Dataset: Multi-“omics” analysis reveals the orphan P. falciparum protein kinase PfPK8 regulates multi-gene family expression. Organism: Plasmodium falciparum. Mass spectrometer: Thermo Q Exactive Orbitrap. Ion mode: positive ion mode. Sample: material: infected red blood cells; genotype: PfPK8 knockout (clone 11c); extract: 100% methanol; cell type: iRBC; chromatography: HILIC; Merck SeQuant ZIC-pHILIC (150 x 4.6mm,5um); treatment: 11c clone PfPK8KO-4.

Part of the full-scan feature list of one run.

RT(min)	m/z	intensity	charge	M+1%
26.23	727.821	8.6e5	1	14
26.23	747.830	8.3e5	1	15
26.23	208.938	7.7e5	-	-
26.23	906.776	7.6e5	1	18
26.23	1030.777	7.1e5	1	18
26.23	466.845	6.5e5	-	-
26.23	831.812	5.8e5	1	20
26.23	444.874	5.4e5	-	-
26.23	528.855	5.3e5	-	-
26.23	1114.759	5.0e5	-	-
26.23	433.883	4.4e5	-	-
26.23	1220.722	4.3e5	-	-
26.23	499.827	4.1e5	-	-
26.23	782.775	4.0e5	-	-
26.23	623.828	3.8e5	-	-
26.23	519.837	3.5e5	-	-
26.23	1021.758	3.3e5	-	-
26.23	675.340	3.1e5	2	70
26.23	591.358	2.8e5	2	55
26.23	1094.749	2.7e5	-	-
26.23	664.349	2.5e5	2	56
26.23	644.340	2.5e5	2	43
26.23	720.774	2.3e5	-	-
26.23	927.287	2.2e5	-	-
26.23	538.375	2.2e5	-	-
26.23	833.784	2.1e5	-	-
26.23	1041.765	2.1e5	-	-
26.23	568.874	2.1e5	-	-
26.23	790.322	1.9e5	-	-
26.23	560.357	1.9e5	-	-
26.23	403.384	1.3e5	-	-
26.23	959.756	1.3e5	-	-
26.23	874.303	1.3e5	-	-
26.23	1064.252	1.2e5	-	-
26.23	86.536	1.1e5	-	-
26.23	950.740	1.1e5	-	-
26.25	676.811	1.3e6	-	-
26.25	822.794	1.2e6	1	10
26.25	685.830	1.1e6	-	-
26.25	842.803	1.0e6	1	13
26.25	705.839	9.7e5	-	-
26.25	658.774	8.6e5	1	12
26.25	413.859	8.4e5	-	-
26.25	1052.759	7.4e5	-	-
26.25	769.812	7.3e5	1	19
26.25	612.835	6.6e5	-	-
26.25	853.794	6.5e5	-	-
26.25	636.792	5.9e5	-	-
26.25	1136.742	5.8e5	1	10
26.25	895.786	5.5e5	1	21
26.25	698.791	5.3e5	-	-
26.25	696.816	5.1e5	-	-
26.25	592.799	4.6e5	-	-
26.25	864.784	4.1e5	-	-
26.25	168.961	3.8e5	-	-
26.25	497.856	3.8e5	-	-
26.25	759.322	3.6e5	2	56
26.25	435.854	3.5e5	-	-
26.25	780.799	3.5e5	-	-
26.25	422.892	3.2e5	-	-
26.25	550.834	3.0e5	-	-
26.25	455.865	2.9e5	-	-
26.25	801.313	2.8e5	-	-
26.25	885.295	2.8e5	2	110
26.25	928.757	2.8e5	-	-
26.25	948.770	2.8e5	-	-
26.25	633.349	2.7e5	-	-
26.25	707.811	2.7e5	-	-
26.25	686.332	2.6e5	-	-
26.25	1105.741	2.4e5	-	-
26.25	1242.702	2.2e5	-	-
26.25	1032.754	2.1e5	-	-
26.25	917.769	2.1e5	-	-
26.25	1231.714	2.0e5	-	-
26.25	314.903	2.0e5	-	-
26.25	1147.729	2.0e5	-	-
26.25	854.296	1.9e5	-	-
26.25	791.794	1.9e5	-	-
26.25	812.304	1.7e5	-	-
26.25	561.829	1.7e5	-	-
26.25	886.776	1.6e5	-	-
26.25	916.295	1.6e5	-	-
26.25	447.348	1.6e5	-	-
26.25	823.294	1.2e5	2	98
26.25	98.310	1.2e5	-	-
26.26	506.874	9.4e5	-	-
26.26	559.856	9.0e5	1	7
26.26	614.810	8.4e5	1	13
26.26	517.865	7.6e5	-	-
26.26	1010.768	3.4e5	-	-
26.26	665.820	3.4e5	-	-
26.26	957.785	2.8e5	-	-
26.26	602.848	2.0e5	-	-
26.26	128.915	1.9e5	-	-
26.26	1116.735	1.9e5	-	-
26.26	728.322	1.7e5	2	72
26.26	804.755	1.7e5	-	-
26.26	359.922	1.6e5	-	-
26.26	340.925	1.5e5	-	-
26.26	645.810	1.4e5	-	-
26.26	667.794	1.3e5	-	-
26.26	583.810	1.3e5	-	-
26.26	1011.267	1.1e5	-	-
26.28	128.957	1.0e6	-	-
26.28	581.838	5.5e5	-	-
26.28	873.804	4.6e5	-	-
26.28	130.958	4.3e5	-	-
26.28	371.882	4.1e5	-	-
26.28	979.767	4.0e5	-	-
26.28	168.931	3.5e5	-	-
26.28	391.891	2.1e5	-	-
26.28	927.788	1.7e5	-	-
26.28	404.887	1.6e5	-	-
26.28	477.846	1.5e5	-	-
26.28	1178.729	1.5e5	-	-
26.28	603.820	1.4e5	-	-
26.28	764.738	1.4e5	-	-
26.28	318.860	1.4e5	-	-
26.28	465.384	1.3e5	-	-
26.28	496.385	1.2e5	-	-
26.30	128.942	1.1e6	-	-
26.30	495.883	5.4e5	-	-
26.30	307.896	2.7e5	-	-
26.30	329.891	1.8e5	-	-
26.30	274.878	1.7e5	-	-
26.30	507.376	1.5e5	-	-
26.30	443.904	1.3e5	-	-
26.30	287.900	1.1e5	-	-
26.32	360.894	3.4e5	-	-
26.32	409.231	1.6e5	-	-
26.32	296.954	1.2e5	-	-
26.32	538.876	1.1e5	-	-
26.37	128.944	6.1e5	-	-
26.37	128.967	2.8e5	-	-
26.45	217.068	1.5e5	-	-
26.59	292.908	1.2e5	1	15
26.65	184.920	2.4e5	-	-
26.65	250.892	1.9e5	-	-
26.67	144.927	6.3e5	-	-
26.68	266.866	1.7e5	-	-
26.71	200.894	2.3e5	-	-
26.72	160.901	8.5e5	-	-
26.72	282.840	2.1e5	-	-
26.74	216.868	3.0e5	-	-
26.74	260.858	1.6e5	-	-
26.74	162.900	1.4e5	-	-
26.78	298.813	2.7e5	-	-
26.80	622.727	1.5e5	-	-
26.80	360.814	1.4e5	-	-
26.93	372.752	1.9e5	-	-
26.95	338.832	1.0e6	1	5
26.95	138.919	9.2e5	-	-
26.95	96.928	8.6e5	-	-
26.95	438.788	6.8e5	1	8
26.95	476.744	6.3e5	1	9
26.95	414.743	3.4e5	-	-
26.95	576.700	3.3e5	1	28
26.95	776.613	2.3e5	1	34
26.95	454.697	1.5e5	-	-
26.95	614.656	1.1e5	-	-
26.96	638.701	7.2e5	1	10
26.96	370.754	4.0e5	-	-
26.96	676.657	4.0e5	1	22
26.96	452.699	3.1e5	-	-
26.96	838.615	2.2e5	-	-
26.96	514.700	1.7e5	1	15
26.96	416.742	1.6e5	-	-
26.98	538.745	4.4e5	1	7
26.98	738.657	3.2e5	1	15
26.98	180.871	2.1e5	-	-
26.98	876.570	1.6e5	-	-
26.98	840.612	1.4e5	1	18
26.98	94.924	1.1e5	-	-
27.00	250.051	6.9e5	1	8
27.00	238.876	2.8e5	-	-
27.00	176.892	2.7e5	-	-
27.00	176.855	2.1e5	-	-
27.01	176.859	2.5e5	-	-
27.01	140.918	1.5e5	-	-
27.01	878.568	1.4e5	-	-
27.06	425.205	1.4e5	-	-
27.08	221.042	1.7e5	-	-
27.33	282.840	1.2e5	-	-
27.70	128.953	1.2e5	-	-
27.72	144.927	2.6e5	-	-
27.72	123.040	1.2e5	-	-
27.84	209.069	1.2e5	-	-
27.87	161.096	8.7e5	1	14
27.87	183.065	8.7e5	1	8
27.87	223.097	7.5e5	1	14
27.87	294.206	6.4e5	1	17
27.87	312.217	6.2e5	1	18
27.87	221.117	5.7e5	1	14
27.87	333.146	5.1e5	1	18
27.87	203.107	4.2e5	1	16
27.87	340.247	3.4e5	1	26
27.87	166.050	2.4e5	-	-
27.87	244.190	1.8e5	-	-
27.87	238.144	1.7e5	1	28
27.87	317.172	1.5e5	1	16
27.87	172.116	1.4e5	-	-
27.87	256.154	1.3e5	-	-
27.88	239.128	1.2e6	1	12
27.88	165.055	8.1e5	1	10
27.88	277.180	5.4e5	1	21
27.88	179.107	5.4e5	-	-
27.88	171.113	4.6e5	-	-
27.88	213.099	4.4e5	-	-
27.88	251.164	4.2e5	-	-
27.88	123.055	3.1e5	1	6
27.88	104.071	3.1e5	-	-
27.88	212.112	3.0e5	1	8
27.88	334.751	2.5e5	-	-
27.88	243.196	2.3e5	1	15
27.88	295.191	1.9e5	1	16
27.88	415.245	1.7e5	1	20
27.88	123.044	1.7e5	-	-
27.88	459.271	1.6e5	1	18
27.88	307.213	1.5e5	2	42
27.88	233.042	1.4e5	-	-
27.90	205.068	1.6e5	-	-
27.90	212.074	1.1e5	-	-
27.93	151.096	2.4e5	-	-
27.95	183.086	1.6e5	-	-
27.95	217.068	1.2e5	-	-
27.97	214.090	3.5e5	1	11
27.97	224.128	1.6e5	-	-
27.97	133.072	1.5e5	-	-
28.00	131.118	1.2e5	-	-
28.00	335.253	1.2e5	-	-
28.02	413.791	2.3e5	2	32
28.02	348.749	1.2e5	-	-
28.04	447.835	3.9e5	2	55
28.04	284.222	2.5e5	-	-
28.04	382.780	1.8e5	2	61
28.04	150.112	1.4e5	-	-
28.04	265.180	1.3e5	-	-
28.04	350.269	1.2e5	-	-
28.04	419.316	1.2e5	-	-
28.06	526.374	9.3e5	1	21
28.06	350.923	2.5e5	-	-
28.06	351.586	2.1e5	-	-
28.06	462.332	1.9e5	-	-
28.06	133.086	1.7e5	-	-
28.06	186.136	1.3e5	-	-
28.06	446.828	1.2e5	-	-
28.07	413.293	5.2e5	1	14
28.07	525.880	4.3e5	-	-
28.07	345.246	1.6e5	-	-
28.07	88.076	1.2e5	-	-
28.09	250.051	3.9e5	-	-
28.09	426.640	3.4e5	-	-
28.09	135.101	2.1e5	-	-
28.09	129.127	1.2e5	-	-
28.09	202.144	1.1e5	-	-
28.11	215.128	2.8e5	-	-
28.12	461.832	3.4e5	-	-
28.12	232.154	3.0e5	-	-
28.12	116.071	2.7e5	-	-
28.12	272.234	2.2e5	-	-
28.12	214.144	2.1e5	-	-
28.12	342.258	2.0e5	-	-
28.12	199.152	1.8e5	-	-
28.12	370.271	1.8e5	-	-
28.12	352.306	1.6e5	-	-
28.14	102.091	4.8e5	-	-
28.14	234.077	3.3e5	-	-
28.14	214.180	3.3e5	-	-
28.14	212.164	2.9e5	-	-
28.14	469.840	2.5e5	-	-
28.14	144.102	2.4e5	-	-
28.14	143.070	2.1e5	-	-
28.14	258.169	2.1e5	-	-
28.14	228.160	1.2e5	-	-
28.16	149.023	1.3e6	-	-
28.16	340.315	8.8e5	-	-
28.16	453.429	7.2e5	-	-
28.16	227.151	3.5e5	-	-
28.16	410.337	2.7e5	-	-
28.16	399.251	2.7e5	-	-
28.16	332.258	2.6e5	-	-
28.16	695.506	2.4e5	-	-
28.16	234.185	1.2e5	-	-
28.16	151.112	1.2e5	-	-
28.16	157.086	1.2e5	-	-
28.17	497.337	1.3e6	1	42
28.17	234.133	4.2e5	-	-
28.17	229.181	3.3e5	-	-
28.17	428.336	3.3e5	-	-
28.17	397.284	2.9e5	-	-
28.17	188.128	2.7e5	-	-
28.19	114.091	6.8e5	-	-
28.19	349.766	6.1e5	-	-
28.19	175.096	3.9e5	-	-
28.19	171.101	3.0e5	-	-
28.19	383.216	3.0e5	-	-
28.19	218.138	1.6e5	-	-
28.19	213.150	1.4e5	-	-
28.19	328.260	1.2e5	-	-
28.20	243.207	6.3e5	-	-
28.20	230.175	5.1e5	-	-
28.20	288.253	4.9e5	-	-
28.20	347.751	4.7e5	-	-
28.20	169.086	4.0e5	-	-
28.20	217.180	3.9e5	-	-
28.20	194.118	3.7e5	-	-
28.20	267.172	3.3e5	-	-
28.20	362.216	3.2e5	-	-
28.20	182.154	2.8e5	-	-
28.20	123.080	2.7e5	-	-
28.20	183.101	2.6e5	-	-
28.20	228.196	2.6e5	-	-
28.20	177.054	2.0e5	-	-
28.22	304.248	8.5e5	-	-
28.22	116.107	7.3e5	-	-
28.22	217.107	6.6e5	-	-
28.22	170.154	5.5e5	-	-
28.22	111.044	4.7e5	-	-
28.22	229.191	4.2e5	-	-
28.22	239.138	2.0e5	-	-
28.23	349.265	1.0e6	-	-
28.23	384.311	7.9e5	-	-
28.23	360.181	7.1e5	-	-
28.23	354.283	3.5e5	-	-
28.23	253.191	2.4e5	-	-
28.23	100.109	1.8e5	-	-
28.23	244.191	1.8e5	-	-
28.25	199.169	6.3e5	-	-
28.25	343.154	5.9e5	-	-
28.25	446.322	5.0e5	-	-
28.25	249.136	4.3e5	-	-
28.25	464.837	4.1e5	-	-
28.25	298.212	4.0e5	-	-
28.25	316.285	3.9e5	-	-
28.25	476.327	3.8e5	-	-
28.25	499.404	3.8e5	-	-
28.25	308.279	1.7e5	-	-
28.25	314.250	1.7e5	-	-
28.25	262.165	1.4e5	-	-
28.25	181.122	1.3e5	-	-
28.26	340.191	8.9e5	-	-
28.26	186.149	6.2e5	-	-
28.26	317.243	6.1e5	-	-
28.26	413.346	6.1e5	-	-
28.26	356.256	5.9e5	-	-
28.26	277.731	4.4e5	-	-
28.26	296.258	4.3e5	-	-
28.26	194.154	2.7e5	-	-
28.26	327.227	2.4e5	-	-
28.26	172.133	2.2e5	-	-
28.28	354.301	7.3e5	-	-
28.28	187.144	6.3e5	-	-
28.28	378.212	6.2e5	-	-
28.28	142.123	5.8e5	-	-
28.28	342.258	5.5e5	-	-
28.28	310.243	5.5e5	-	-
28.28	452.360	5.3e5	-	-
28.28	201.160	4.9e5	-	-
28.28	205.086	4.6e5	-	-
28.28	146.100	2.1e5	-	-
28.28	155.118	1.7e5	-	-
28.30	209.165	6.5e5	-	-
28.30	453.448	5.9e5	-	-
28.30	163.075	4.5e5	-	-
28.30	334.186	2.5e5	-	-
28.30	224.164	2.5e5	-	-
28.30	680.577	2.4e5	-	-
28.30	299.234	2.3e5	-	-
28.30	251.164	2.2e5	-	-
28.30	245.149	2.2e5	-	-
28.31	368.316	7.9e5	-	-
28.31	226.180	6.7e5	-	-
28.31	163.133	4.3e5	-	-
28.31	222.149	1.4e5	-	-
28.33	244.174	8.5e5	-	-
28.33	905.678	5.7e5	-	-
28.33	718.535	5.4e5	-	-
28.33	443.352	2.2e5	-	-
28.34	679.389	1.3e6	-	-
28.34	340.718	1.2e6	-	-
28.34	213.160	8.2e5	-	-
28.34	146.980	5.2e5	-	-
28.36	467.323	9.7e5	-	-
28.36	171.149	6.6e5	-	-
28.36	329.244	6.3e5	-	-
28.36	211.144	6.2e5	-	-
28.36	667.510	2.9e5	-	-
28.36	257.150	2.3e5	-	-
28.37	359.237	1.1e6	-	-
28.37	347.249	1.1e6	-	-
28.37	746.569	1.0e6	-	-
28.37	229.155	9.7e5	-	-
28.37	113.334	9.1e5	-	-
28.37	314.220	8.1e5	-	-
28.37	340.327	8.0e5	-	-
28.37	363.290	7.9e5	-	-
28.37	485.332	6.0e5	-	-
28.37	619.479	5.9e5	-	-
28.37	340.430	5.6e5	-	-
28.37	323.232	5.4e5	-	-
